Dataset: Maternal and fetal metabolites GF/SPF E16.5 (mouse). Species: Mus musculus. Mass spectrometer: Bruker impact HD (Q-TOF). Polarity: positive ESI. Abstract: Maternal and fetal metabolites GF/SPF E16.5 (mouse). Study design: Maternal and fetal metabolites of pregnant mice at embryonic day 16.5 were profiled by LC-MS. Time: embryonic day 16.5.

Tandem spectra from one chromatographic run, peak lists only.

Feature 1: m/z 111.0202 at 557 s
Big peaks, over 20%: 77.997, 87.004, 88.006, 96.013, 97.009, 99.012, 109.022
Mid-size peaks, 5 to 20%: 79.997, 83.997, 91.011, 98.001, 106.016, 106.981, 111.021

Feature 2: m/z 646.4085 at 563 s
Big peaks, over 20%: 184.074, 646.409
Mid-size peaks, 5 to 20%: 185.078
Small peaks, up to 5%: 124.997, 317.695, 465.252

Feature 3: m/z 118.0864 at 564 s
Big peaks, over 20%: 118.087
Mid-size peaks, 5 to 20%: 99.511

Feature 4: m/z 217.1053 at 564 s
Big peaks, over 20%: 217.107
Mid-size peaks, 5 to 20%: 133.927, 135.927, 146.962, 147.996, 151.938, 153.935, 174.956, 174.989, 175.006, 186.112, 196.068
Small peaks, up to 5%: 135.996, 157.029, 186.004

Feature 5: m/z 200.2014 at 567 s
Big peaks, over 20%: 158.977, 160.961, 175.985, 200.199
Mid-size peaks, 5 to 20%: 102.949, 117.956, 121.063, 126.966, 128.963, 135.956, 136.024, 140.001, 157.968, 158.008, 163.009, 177.069, 177.984, 186.234

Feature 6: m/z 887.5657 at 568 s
Big peaks, over 20%: 184.074, 623.503, 624.505, 625.518, 627.536, 628.541
Mid-size peaks, 5 to 20%: 203.182, 283.025, 313.276, 341.307, 465.353, 496.340, 564.517, 627.471, 703.474, 852.495, 884.449, 884.533, 885.527, 887.567
Small peaks, up to 5%: 188.977, 381.817

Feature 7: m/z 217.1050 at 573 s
Big peaks, over 20%: 217.104
Mid-size peaks, 5 to 20%: 90.976, 151.973, 153.935, 153.977, 164.093, 170.032, 176.952, 184.986, 192.872, 192.967, 198.159, 204.086
Small peaks, up to 5%: 173.988, 174.955

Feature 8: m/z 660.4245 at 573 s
Big peaks, over 20%: 184.074, 660.424
Small peaks, up to 5%: 185.082, 658.392

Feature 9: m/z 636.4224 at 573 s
Big peaks, over 20%: 184.074, 636.430
Mid-size peaks, 5 to 20%: 453.319
Small peaks, up to 5%: 79.058, 86.060, 185.078, 186.080, 273.314, 341.300, 390.144, 455.339, 477.371, 620.348, 633.372

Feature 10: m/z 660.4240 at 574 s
Big peaks, over 20%: 184.074, 660.424
Mid-size peaks, 5 to 20%: 125.000, 185.079
Small peaks, up to 5%: 86.094, 646.424

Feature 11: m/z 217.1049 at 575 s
Big peaks, over 20%: 217.105
Mid-size peaks, 5 to 20%: 133.931, 133.971, 135.970, 136.962, 143.905, 161.134, 174.993, 176.924, 176.946

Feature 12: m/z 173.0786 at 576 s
Big peaks, over 20%: 173.079
Mid-size peaks, 5 to 20%: 130.058, 131.925, 132.003, 144.099, 149.943, 149.962, 155.966, 166.016, 167.958
Small peaks, up to 5%: 90.947

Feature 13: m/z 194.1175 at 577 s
Big peaks, over 20%: 194.120
Mid-size peaks, 5 to 20%: 135.044, 153.978, 160.056, 172.042
Small peaks, up to 5%: 120.080, 132.008, 154.968, 171.958

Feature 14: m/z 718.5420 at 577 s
Big peaks, over 20%: 184.073, 577.517, 578.516
Mid-size peaks, 5 to 20%: 185.079, 265.255, 308.291, 439.346, 440.351, 455.343, 456.347
Small peaks, up to 5%: 128.150, 203.098, 216.129, 231.214, 316.045, 410.343, 457.367, 526.946, 532.363, 620.572, 698.376, 716.402

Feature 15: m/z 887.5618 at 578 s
Big peaks, over 20%: 184.073, 341.306, 627.535, 628.537
Mid-size peaks, 5 to 20%: 163.123, 270.233, 283.021, 563.479, 623.502, 624.514, 625.519, 629.545, 883.529, 884.539, 885.529
Small peaks, up to 5%: 119.083, 145.099, 146.980, 166.069, 185.076, 718.836, 868.525

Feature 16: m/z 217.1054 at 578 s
Big peaks, over 20%: 217.102
Mid-size peaks, 5 to 20%: 115.967, 116.966, 130.965, 135.090, 135.926, 151.150, 152.973, 177.208, 178.974
Small peaks, up to 5%: 162.091, 169.002, 174.984

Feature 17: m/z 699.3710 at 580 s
Big peaks, over 20%: 184.074, 439.344, 440.344
Mid-size peaks, 5 to 20%: 185.076
Small peaks, up to 5%: 173.082, 184.030, 396.319, 441.351, 563.545

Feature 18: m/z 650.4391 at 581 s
Big peaks, over 20%: 184.073, 650.436
Mid-size peaks, 5 to 20%: 185.076

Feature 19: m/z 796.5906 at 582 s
Big peaks, over 20%: 184.074, 655.569, 656.569, 796.589
Mid-size peaks, 5 to 20%: 91.053, 185.079, 267.273, 269.237, 313.282, 341.301, 358.305, 389.305, 439.338, 651.532, 653.550, 654.549, 792.524, 793.398, 793.490, 794.337, 794.503, 794.565

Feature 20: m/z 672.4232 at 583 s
Big peaks, over 20%: 184.074, 672.419
Mid-size peaks, 5 to 20%: 125.002, 185.078, 489.358, 490.355, 613.351
Small peaks, up to 5%: 86.095, 146.981, 484.375, 614.371

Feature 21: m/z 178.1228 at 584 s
Big peaks, over 20%: 178.121
Mid-size peaks, 5 to 20%: 119.049, 121.083, 136.924, 142.971, 152.119

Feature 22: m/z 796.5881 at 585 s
Big peaks, over 20%: 184.074, 655.567, 656.570, 796.579
Mid-size peaks, 5 to 20%: 125.099, 173.091, 185.078, 298.279, 341.302, 358.314, 623.493, 650.439, 650.497, 651.530, 653.547, 654.569, 657.574, 778.495, 793.496, 793.562, 794.489, 794.579

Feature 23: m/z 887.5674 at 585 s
Big peaks, over 20%: 184.075, 341.305, 627.535, 628.541
Mid-size peaks, 5 to 20%: 155.013, 395.319, 563.514, 623.496, 624.504, 625.515, 626.521, 629.545, 883.516, 884.527, 885.511
Small peaks, up to 5%: 283.017, 342.315, 630.550, 867.494, 884.595, 885.558

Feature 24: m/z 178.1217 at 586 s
Big peaks, over 20%: 119.050, 178.124
Mid-size peaks, 5 to 20%: 125.965, 126.057, 135.928, 159.971
Small peaks, up to 5%: 120.051, 137.090

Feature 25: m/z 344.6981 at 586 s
Big peaks, over 20%: 199.061, 211.074, 229.071, 247.088, 248.083, 257.258, 322.695
Mid-size peaks, 5 to 20%: 85.104, 137.028, 165.069, 199.140, 203.084, 215.061, 241.174, 312.191, 320.923, 321.130, 321.947, 323.129, 324.189, 343.187, 344.702

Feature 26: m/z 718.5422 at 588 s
Big peaks, over 20%: 184.074, 283.019, 577.520, 718.550
Mid-size peaks, 5 to 20%: 185.079, 265.252, 439.347, 578.524, 656.386, 716.448
Small peaks, up to 5%: 99.046, 149.137, 166.059, 339.309, 356.043, 423.780, 461.332, 479.340, 515.387, 579.511, 629.303, 661.342

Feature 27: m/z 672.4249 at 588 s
Big peaks, over 20%: 184.073, 489.352, 672.420
Mid-size peaks, 5 to 20%: 104.107, 124.009, 124.997, 157.101, 238.144, 280.170, 282.280, 313.079, 313.273, 467.378, 490.362, 491.356, 515.418, 533.370, 613.351, 614.349, 657.400, 669.412, 670.408

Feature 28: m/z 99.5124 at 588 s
Big peaks, over 20%: 82.997, 87.005, 88.025, 92.007, 96.012, 97.005

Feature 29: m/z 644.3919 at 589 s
Big peaks, over 20%: 108.052, 119.087, 133.085, 147.086, 184.071, 191.100, 195.071, 260.724, 313.272, 314.288, 397.029, 459.283, 461.325, 503.366, 504.373, 507.365, 553.389
Mid-size peaks, 5 to 20%: 87.045, 97.065, 438.329, 604.311, 636.111

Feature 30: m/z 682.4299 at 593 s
Big peaks, over 20%: 184.073, 477.357, 478.357, 618.381
Mid-size peaks, 5 to 20%: 137.058, 185.077, 259.028, 340.798, 341.242, 494.394, 541.381, 565.324, 619.377, 664.395, 679.395, 679.466, 680.444
Small peaks, up to 5%: 147.043, 483.310, 502.291, 528.817, 619.001

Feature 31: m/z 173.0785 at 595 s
Big peaks, over 20%: 173.077
Mid-size peaks, 5 to 20%: 128.961, 131.117, 149.941, 151.973, 153.953, 155.071
Small peaks, up to 5%: 140.997

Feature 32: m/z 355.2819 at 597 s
Big peaks, over 20%: 355.284
Mid-size peaks, 5 to 20%: 81.069, 143.123, 167.099, 170.127, 229.075, 230.038, 351.843
Small peaks, up to 5%: 95.013, 119.957, 186.009, 211.065, 235.087, 247.136, 269.110, 275.805, 321.149, 331.311, 338.376, 339.163, 341.301, 353.206

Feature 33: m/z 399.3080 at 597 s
Big peaks, over 20%: 399.311
Mid-size peaks, 5 to 20%: 85.105, 86.097, 177.126, 184.075, 293.068, 311.300, 331.213, 337.213, 341.018, 350.936, 363.027, 376.744, 378.747, 379.769, 381.730, 382.305, 389.250, 390.241, 390.747
Small peaks, up to 5%: 205.999, 311.336

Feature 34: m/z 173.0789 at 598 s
Big peaks, over 20%: 173.077
Mid-size peaks, 5 to 20%: 126.069, 128.936, 131.928, 133.927, 149.959, 150.013, 154.966, 156.108

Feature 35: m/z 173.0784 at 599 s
Big peaks, over 20%: 173.077
Mid-size peaks, 5 to 20%: 85.945, 108.911, 128.107, 131.032, 131.932, 161.000

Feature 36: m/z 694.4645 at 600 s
Big peaks, over 20%: 184.073, 694.462
Mid-size peaks, 5 to 20%: 185.077
Small peaks, up to 5%: 439.338, 692.363, 692.466

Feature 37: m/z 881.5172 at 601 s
Big peaks, over 20%: 184.073, 283.020, 599.509, 627.521, 881.518
Mid-size peaks, 5 to 20%: 185.077, 203.181, 286.988, 305.986, 313.277, 341.306, 342.307, 600.513, 621.483, 622.496, 623.503, 625.528, 708.439, 878.472, 878.519, 878.571, 879.536

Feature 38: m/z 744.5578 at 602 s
Big peaks, over 20%: 184.074, 603.534, 604.540, 744.558
Mid-size peaks, 5 to 20%: 95.085, 185.075, 308.292, 575.508
Small peaks, up to 5%: 81.071, 124.996, 166.066, 265.254, 283.023, 309.304, 339.302, 577.527, 578.518, 605.527, 727.376, 730.169, 741.532, 742.420

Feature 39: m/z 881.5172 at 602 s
Big peaks, over 20%: 184.073, 283.020, 881.522
Mid-size peaks, 5 to 20%: 162.072, 203.176, 269.224, 284.019, 313.272, 339.289, 341.310, 600.504, 602.513, 621.471, 623.492, 624.509, 625.522, 627.531, 862.523, 877.533, 878.482, 878.556, 879.545

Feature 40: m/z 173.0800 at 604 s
Big peaks, over 20%: 173.079
Mid-size peaks, 5 to 20%: 130.058, 133.929, 149.966, 151.939

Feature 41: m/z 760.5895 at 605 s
Big peaks, over 20%: 184.073
Mid-size peaks, 5 to 20%: 125.000, 185.077, 758.571, 760.581
Small peaks, up to 5%: 577.517

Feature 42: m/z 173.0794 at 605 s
Big peaks, over 20%: 173.081
Mid-size peaks, 5 to 20%: 128.049, 151.956
Small peaks, up to 5%: 140.936

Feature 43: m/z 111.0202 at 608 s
Big peaks, over 20%: 79.001, 83.998, 88.004, 97.009, 99.012, 100.012, 109.019
Mid-size peaks, 5 to 20%: 77.993, 82.994, 87.004, 88.024, 91.008, 98.997, 111.018

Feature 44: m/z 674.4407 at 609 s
Big peaks, over 20%: 184.073, 491.378, 674.439
Mid-size peaks, 5 to 20%: 225.111, 492.378, 671.499, 672.403
Small peaks, up to 5%: 185.082

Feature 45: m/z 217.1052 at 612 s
Big peaks, over 20%: 217.107
Mid-size peaks, 5 to 20%: 118.048, 131.000, 136.925, 174.983, 199.969, 200.193
Small peaks, up to 5%: 133.931, 135.926, 178.913, 194.902

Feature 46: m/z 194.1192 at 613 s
Big peaks, over 20%: 135.044, 194.116
Mid-size peaks, 5 to 20%: 126.969, 143.975, 172.968

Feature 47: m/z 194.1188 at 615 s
Big peaks, over 20%: 194.119
Mid-size peaks, 5 to 20%: 125.963, 135.044, 165.066
Small peaks, up to 5%: 116.968, 126.972, 133.084, 135.093, 148.959, 152.096

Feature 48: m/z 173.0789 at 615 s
Big peaks, over 20%: 173.076
Mid-size peaks, 5 to 20%: 102.948, 128.105, 154.894

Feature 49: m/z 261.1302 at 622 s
Big peaks, over 20%: 261.130
Mid-size peaks, 5 to 20%: 174.877, 245.132

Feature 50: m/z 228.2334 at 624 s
Big peaks, over 20%: 228.234
Mid-size peaks, 5 to 20%: 109.103, 118.983, 144.992, 156.861, 194.025, 201.019, 211.019
Small peaks, up to 5%: 157.885, 162.972, 186.985

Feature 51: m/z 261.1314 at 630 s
Big peaks, over 20%: 261.133
Mid-size peaks, 5 to 20%: 81.072, 100.992, 131.002, 133.061, 172.986, 182.862, 201.103, 218.138, 220.101, 230.105, 233.141, 239.131, 244.070, 259.118

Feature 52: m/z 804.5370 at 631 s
Big peaks, over 20%: 184.073, 804.544
Mid-size peaks, 5 to 20%: 185.078, 413.301, 749.504, 802.533
Small peaks, up to 5%: 339.290

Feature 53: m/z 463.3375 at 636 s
Big peaks, over 20%: 171.138
Mid-size peaks, 5 to 20%: 172.141

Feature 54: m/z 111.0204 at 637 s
Big peaks, over 20%: 79.000, 83.997, 88.004, 89.000, 92.007, 97.009, 98.002, 100.014, 109.018
Mid-size peaks, 5 to 20%: 80.055, 84.993, 108.932

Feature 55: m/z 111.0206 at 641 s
Big peaks, over 20%: 88.004, 89.001, 97.009, 100.016, 109.017
Mid-size peaks, 5 to 20%: 78.999, 79.018, 79.995, 83.998, 87.004, 91.003, 98.007, 105.980, 106.013, 111.018

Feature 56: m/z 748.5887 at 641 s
Big peaks, over 20%: 184.073, 604.534, 748.587
Mid-size peaks, 5 to 20%: 185.075, 603.530, 605.544, 745.556, 746.580, 746.618
Small peaks, up to 5%: 744.583

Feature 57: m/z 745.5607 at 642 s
Big peaks, over 20%: 184.074, 603.535
Mid-size peaks, 5 to 20%: 600.509, 601.507, 604.538, 742.526, 742.578, 745.571
Small peaks, up to 5%: 124.997, 185.077, 265.257, 339.283, 537.532, 743.536, 743.580

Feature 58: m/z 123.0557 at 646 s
Big peaks, over 20%: 123.055
Mid-size peaks, 5 to 20%: 123.094
Small peaks, up to 5%: 122.073, 123.125

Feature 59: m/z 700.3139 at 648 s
Big peaks, over 20%: 659.289, 660.294
Mid-size peaks, 5 to 20%: 184.074, 637.309, 638.310, 661.291
Small peaks, up to 5%: 581.238

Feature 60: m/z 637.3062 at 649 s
Big peaks, over 20%: 337.025, 581.245, 637.307
Mid-size peaks, 5 to 20%: 147.119, 239.046, 393.085, 525.184, 582.246
Small peaks, up to 5%: 141.071, 163.016, 169.074, 175.020, 184.072, 338.029, 394.091, 469.113, 526.185, 583.248

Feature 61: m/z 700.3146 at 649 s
Big peaks, over 20%: 184.074, 659.287, 660.291
Mid-size peaks, 5 to 20%: 637.311, 638.309, 661.296
Small peaks, up to 5%: 393.086, 581.241

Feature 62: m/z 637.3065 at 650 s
Big peaks, over 20%: 337.023, 393.086, 525.176, 581.243, 637.305
Mid-size peaks, 5 to 20%: 132.095, 147.112, 151.013, 162.135, 173.019, 184.065, 297.105, 331.308, 394.086, 469.095, 508.762, 581.185, 582.260, 583.251, 616.654, 623.601, 634.330

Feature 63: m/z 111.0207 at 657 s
Big peaks, over 20%: 79.000, 88.004, 97.010, 100.014, 106.015
Mid-size peaks, 5 to 20%: 89.003, 97.999, 99.003, 101.009, 109.016
Small peaks, up to 5%: 79.990, 83.997, 91.877, 105.905
